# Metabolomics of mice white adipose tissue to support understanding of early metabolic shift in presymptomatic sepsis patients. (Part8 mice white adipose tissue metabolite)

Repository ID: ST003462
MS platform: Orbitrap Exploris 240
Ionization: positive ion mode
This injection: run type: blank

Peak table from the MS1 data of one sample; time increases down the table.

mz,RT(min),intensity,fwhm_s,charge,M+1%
206.154,6.02,2.4e4,4,-,-
269.197,6.04,5.7e4,3,-,-
119.019,6.04,2.9e4,61,-,-
313.186,6.05,3.9e5,4,1,15
208.133,6.05,1.4e5,7,-,-
164.093,6.05,3.7e4,5,-,-
157.086,6.05,3.2e4,4,-,-
335.168,6.05,2.6e4,3,-,-
330.212,6.06,1.7e5,5,-,-
170.081,6.06,2.8e4,68,-,-
347.145,6.07,1.4e5,3,-,-
168.138,6.07,6.1e4,11,-,-
166.050,6.07,2.6e4,34,-,-
171.115,6.08,9.1e4,3,-,-
328.160,6.10,1.2e5,4,-,-
173.078,6.10,3.3e4,31,-,-
740.437,6.11,4.1e4,3,-,-
136.076,6.11,2.4e4,54,-,-
388.254,6.12,2.8e5,3,-,-
135.102,6.12,2.6e5,8,1,8
117.091,6.12,2.0e5,8,-,-
157.083,6.12,2.0e5,6,-,-
203.091,6.12,1.0e5,4,-,-
152.128,6.12,6.0e4,7,-,-
219.123,6.12,4.7e4,11,-,-
240.144,6.12,3.0e4,9,-,-
286.186,6.12,2.7e4,4,-,-
222.149,6.13,3.8e5,3,1,12
113.096,6.13,3.8e5,6,1,8
158.118,6.13,3.2e5,6,1,9
203.139,6.13,1.7e5,5,-,-
95.086,6.13,1.7e5,6,-,-
177.112,6.13,1.6e5,4,-,-
115.075,6.13,1.5e5,4,-,-
112.076,6.13,2.7e4,25,-,-
127.087,6.13,2.5e4,65,-,-
313.186,6.14,3.2e5,3,-,-
241.095,6.14,8.5e4,6,-,-
86.096,6.14,7.8e4,75,-,-
125.108,6.14,5.3e4,8,-,-
161.117,6.14,4.7e4,4,-,-
220.170,6.14,4.4e4,3,-,-
151.985,6.14,2.6e4,38,-,-
297.154,6.15,3.7e5,3,-,-
132.102,6.15,5.3e4,78,-,-
233.102,6.15,4.0e4,3,-,-
372.257,6.15,2.9e4,39,-,-
259.115,6.15,2.8e4,5,-,-
104.107,6.15,2.5e4,24,-,-
103.039,6.15,2.5e4,6,-,-
282.170,6.17,1.9e5,4,-,-
179.128,6.17,1.6e5,4,-,-
227.089,6.17,4.3e4,12,-,-
185.081,6.17,3.9e4,4,-,-
215.032,6.17,3.8e4,5,-,-
184.144,6.18,1.0e5,5,-,-
129.055,6.18,4.4e4,7,-,-
139.123,6.18,3.3e4,4,-,-
123.117,6.18,3.0e4,17,-,-
332.860,6.18,2.5e4,37,-,-
209.138,6.19,3.9e5,3,-,-
177.076,6.19,1.1e5,5,-,-
96.159,6.19,5.3e4,4,-,-
160.133,6.20,5.1e4,3,-,-
269.248,6.20,3.8e4,70,-,-
111.044,6.20,3.7e4,40,-,-
67.054,6.20,3.4e4,17,-,-
100.932,6.20,2.4e4,49,-,-
171.115,6.21,2.8e5,3,-,-
156.152,6.21,5.9e4,3,-,-
149.081,6.21,3.8e4,71,-,-
386.780,6.21,3.6e4,60,-,-
216.123,6.21,3.2e4,6,-,-
143.064,6.21,3.1e4,22,-,-
163.112,6.21,2.8e4,39,-,-
85.101,6.21,2.6e4,53,-,-
326.269,6.21,2.4e4,59,-,-
374.239,6.22,3.1e5,4,1,16
357.212,6.22,1.8e5,4,-,-
99.055,6.22,2.6e4,45,-,-
269.211,6.22,2.5e4,44,-,-
117.102,6.22,2.4e4,4,-,-
432.280,6.23,2.0e5,3,-,-
190.107,6.23,3.7e4,5,-,-
119.070,6.23,2.6e4,55,-,-
264.159,6.25,4.2e4,6,-,-
158.081,6.25,2.5e4,55,-,-
273.094,6.26,2.9e4,4,-,-
372.187,6.27,2.7e5,3,-,-
187.144,6.27,1.7e5,3,-,-
170.118,6.27,1.1e5,4,-,-
95.049,6.27,3.8e4,34,-,-
233.102,6.27,3.7e4,4,-,-
197.078,6.27,2.4e4,5,-,-
209.138,6.28,3.2e5,4,-,-
69.070,6.28,5.5e4,41,-,-
157.086,6.29,6.2e4,6,-,-
175.096,6.29,4.7e4,41,-,-
129.091,6.29,3.2e4,16,-,-
122.096,6.30,3.2e5,3,-,-
